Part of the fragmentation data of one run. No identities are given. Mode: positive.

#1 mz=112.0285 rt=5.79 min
          MZ    Rel. Int.
-------------------------
      75.008            2
      84.016           15
      85.014            3
      88.025            4
      90.015            3
      93.021           23
      94.049            5
      97.009            4
      97.029            6
      98.007            5
      99.022           23
     100.013            6
     100.033            2
     100.867            2
     102.027            4
     106.030            4
     110.017            4
     112.029          100

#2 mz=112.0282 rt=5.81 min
          MZ    Rel. Int.
-------------------------
      84.015           12
      90.018           12
      93.021           46
      94.020            4
      99.021           19
     100.991            3
     103.012            4
     106.034            4
     112.029          100

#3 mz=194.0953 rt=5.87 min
          MZ    Rel. Int.
-------------------------
      80.948            8
      98.974            7
     100.076            9
     105.068           10
     112.028          100
     112.993           10
     113.035           16
     121.036           25
     135.043           18
     136.047            7
     146.983            9
     156.067           11
     164.988            8
     166.085           14
     167.027            9
     173.019            9
     177.128            7
     191.025           13

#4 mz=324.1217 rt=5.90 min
          MZ    Rel. Int.
-------------------------
     161.988            7
     182.956            3
     196.108            6
     220.990            5
     232.076            4
     237.033            7
     238.107            4
     238.995            4
     253.029            4
     278.020            7
     284.980            5
     288.051            6
     304.998            3
     307.996            5
     308.042            4
     320.890            5
     322.050            8
     324.119          100

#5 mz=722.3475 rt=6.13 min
          MZ    Rel. Int.
-------------------------
     179.125            7
     223.065            8
     305.204            7
     356.213            9
     433.765           10
     500.758            8
     520.242           15
     538.072            8
     538.253          100
     539.255           33
     542.251           11
     556.263           57
     557.256           20
     615.209            8
     630.299           70
     631.302           26
     712.007            8
     720.054            7

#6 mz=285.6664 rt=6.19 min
          MZ    Rel. Int.
-------------------------
     136.076           19
     161.138           20
     194.013           25
     200.110           19
     203.101           31
     206.972           19
     209.120           26
     215.118           24
     219.012           20
     224.125          100
     228.808           19
     229.135           19
     233.127           60
     239.185           22
     246.136           25
     263.151           60
     263.194           25
     272.166           26

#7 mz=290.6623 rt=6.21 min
          MZ    Rel. Int.
-------------------------
      86.976           12
     109.104           13
     123.080           15
     153.050           15
     161.133           12
     168.052           15
     189.042           14
     232.991           13
     233.128           16
     239.120           11
     239.152           23
     251.166           13
     252.137           15
     260.122           12
     261.146           15
     270.151           35
     279.152          100
     281.144           17

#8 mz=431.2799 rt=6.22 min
          MZ    Rel. Int.
-------------------------
     160.978           58
     163.157          100
     166.977           61
     209.110           68
     237.111           55
     237.183           68
     264.996           74
     338.657           61
     348.916           79
     352.199           61
     353.161           76
     355.265           76
     362.195           87
     373.268           92
     375.176           84
     396.656           61
     410.041           84
     412.252           87

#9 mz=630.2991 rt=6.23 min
          MZ    Rel. Int.
-------------------------
     418.383            4
     501.887            4
     502.235           12
     520.189            4
     520.240           16
     522.245            6
     526.226            4
     537.157            5
     538.194            8
     538.251          100
     539.256           30
     540.267            4
     553.036            4
     556.260           36
     557.271            9
     558.270            5
     565.742            4
     630.302           22

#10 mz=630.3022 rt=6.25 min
          MZ    Rel. Int.
-------------------------
     145.066            4
     167.020            3
     502.193            3
     502.241           13
     503.226            4
     510.160            3
     520.239           17
     538.250          100
     539.255           22
     540.252           13
     545.636            4
     556.210            4
     556.262           35
     557.267           10
     558.247            4
     560.122            3
     575.254            5
     630.300           13

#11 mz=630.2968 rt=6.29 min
          MZ    Rel. Int.
-------------------------
     306.980            5
     315.034            5
     318.984            5
     377.929            5
     381.777            5
     419.918            5
     477.674            5
     488.998            5
     502.236           13
     503.227            6
     514.885            5
     520.236           19
     538.247          100
     539.250           20
     556.265           21
     557.261            8
     582.249            5
     630.302           21

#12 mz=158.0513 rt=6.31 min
          MZ    Rel. Int.
-------------------------
      75.011           12
      93.973           14
      95.087           10
     112.028          100
     121.032           43
     128.949            7
     130.996            9
     139.115           10
     141.951            8
     147.029           12
     150.988           11
     153.958            5

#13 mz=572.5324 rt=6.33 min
          MZ    Rel. Int.
-------------------------
     104.110           15
     112.990           13
     132.010           10
     164.988           10
     201.979           10
     275.012           11
     434.451           13
     434.953           14
     452.721           10
     458.092           13
     462.012           15
     487.673           13
     502.970           10
     526.507          100
     527.014           56
     532.529           11
     535.240           11
     535.521           13

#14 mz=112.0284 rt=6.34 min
          MZ    Rel. Int.
-------------------------
      75.041            3
      84.014            5
      90.016            7
      93.020           11
      99.020           17
     100.011            8
     100.031            6
     102.019            5
     112.028          100

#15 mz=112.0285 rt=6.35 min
          MZ    Rel. Int.
-------------------------
      79.017            8
      82.984            5
      84.015            8
      90.016            2
      93.020           21
      97.010            3
      98.007            3
      98.971            3
      99.021           15
     106.029            4
     109.959            3
     110.013            4
     112.028          100

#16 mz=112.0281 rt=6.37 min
          MZ    Rel. Int.
-------------------------
      79.017           10
      81.014            4
      84.015           17
      88.003            4
      88.022            7
      89.000            5
      90.015           10
      90.946            3
      93.019           29
      97.009            6
      99.020           22
     102.025            4
     103.027            4
     108.029            3
     112.029          100

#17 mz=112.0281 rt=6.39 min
          MZ    Rel. Int.
-------------------------
      79.018            4
      84.014            6
      85.079            4
      88.024            5
      90.011            4
      93.020           13
      94.068            3
      96.047            2
      98.007            4
      99.021           17
     102.027            2
     103.021            3
     112.028          100

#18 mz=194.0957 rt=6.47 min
          MZ    Rel. Int.
-------------------------
      83.073           45
      84.080           19
     112.028          100
     121.032           48
     133.969            9
     135.008           20
     135.046           16
     137.061           11
     138.127           26
     149.006           10
     154.965           11
     157.078           69
     164.988           15
     166.079           13
     174.986           11
     177.054           11
     185.024           10
     194.097           15

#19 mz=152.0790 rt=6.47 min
          MZ    Rel. Int.
-------------------------
     111.982           29
     112.029           46
     113.035           30
     114.040           34
     121.032           35
     129.036           29
     129.067           31
     131.975           20
     133.054           29
     133.931           58
     138.026           14
     138.068          100
     141.068           19
     147.021           12

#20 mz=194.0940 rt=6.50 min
          MZ    Rel. Int.
-------------------------
      81.068           11
      82.064           21
      83.072           28
      84.071           13
      99.020           11
     112.029          100
     121.034           43
     123.026           13
     131.002           15
     135.043           10
     136.052           11
     138.126           38
     139.131           10
     149.014           20
     157.042           12
     157.076           25
     164.982            8
     166.081           24

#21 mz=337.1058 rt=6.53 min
          MZ    Rel. Int.
-------------------------
     137.134            7
     152.078            9
     155.071            7
     206.113            6
     217.081            6
     227.962            9
     233.976            6
     245.952            6
     262.007            7
     263.006            7
     263.152            8
     264.009            8
     282.134           10
     285.036            7
     290.116            6
     329.083            7
     335.215            7
     337.105          100

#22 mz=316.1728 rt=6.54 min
          MZ    Rel. Int.
-------------------------
     123.053           13
     149.061           38
     171.081            8
     176.999            7
     198.092            8
     208.089           10
     224.126           14
     233.129           10
     239.133            9
     242.136           18
     242.272            7
     243.130            9
     252.138           11
     270.149          100
     271.151           13
     272.127            9
     279.155           36
     280.157           24

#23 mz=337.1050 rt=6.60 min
          MZ    Rel. Int.
-------------------------
     134.999            7
     146.908            7
     151.011            7
     167.023           10
     255.993           12
     262.057            9
     263.003           12
     264.027            8
     274.918            9
     282.161           10
     299.175           12
     303.244           13
     312.667           10
     317.146            7
     317.207            8
     335.192            9
     335.222           28
     337.108          100

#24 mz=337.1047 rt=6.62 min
          MZ    Rel. Int.
-------------------------
     123.115            6
     131.002            5
     169.017            5
     174.044            5
     181.843            5
     225.007            6
     229.958            4
     240.987            6
     246.158            8
     255.003            5
     263.005           15
     266.056            5
     271.964            5
     281.050            5
     288.005            4
     295.003            5
     320.274            5
     337.105          100

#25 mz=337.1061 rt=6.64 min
          MZ    Rel. Int.
-------------------------
     125.060            6
     131.067            5
     149.023            6
     169.017           10
     183.024            4
     186.980            7
     200.002            5
     201.023            4
     209.038            5
     218.986            6
     236.804            6
     258.926            5
     263.000           10
     264.019            8
     281.011            4
     292.949            6
     299.022            6
     337.103          100

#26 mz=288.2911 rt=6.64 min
          MZ    Rel. Int.
-------------------------
     105.055            8
     113.061            7
     115.033            6
     132.999            7
     137.118            8
     141.090            6
     183.021            6
     191.050           11
     221.032            7
     224.072            7
     227.101            6
     248.136            7
     248.923            6
     251.195            6
     261.001            6
     273.267            7
     278.845            7
     288.293          100

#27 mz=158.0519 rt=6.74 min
          MZ    Rel. Int.
-------------------------
      78.996            9
      84.017           12
     106.971           10
     106.992            9
     112.028          100
     121.032           48
     128.954            7
     139.965            5

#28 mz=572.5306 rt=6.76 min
          MZ    Rel. Int.
-------------------------
     169.020           14
     319.877           12
     391.376           13
     407.978           12
     437.998           11
     464.912           11
     473.319           12
     475.480           14
     481.188           12
     483.171           11
     496.128           16
     523.297           11
     526.386           26
     526.503          100
     528.484           12
     535.535           19
     543.971           11
     547.014           19

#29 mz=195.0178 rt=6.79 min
          MZ    Rel. Int.
-------------------------
     109.063           43
     112.026          100
     124.987           29
     136.046           43
     149.011           57
     150.019           45
     155.069           48
     157.999           43
     167.021           29
     168.010           52
     171.007           29
     174.096           36
     177.024           57
     177.164           17
     184.053           41
     184.992           26
     192.053           25

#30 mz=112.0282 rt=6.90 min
          MZ    Rel. Int.
-------------------------
      75.013            5
      84.012            7
      88.942            3
      89.949            4
      90.016            5
      93.020           31
      97.010            4
      97.105            1
      98.007            5
      99.022           14
     100.035            5
     102.028            8
     106.017            4
     112.027          100

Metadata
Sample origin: Mus musculus
MS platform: maXis
Data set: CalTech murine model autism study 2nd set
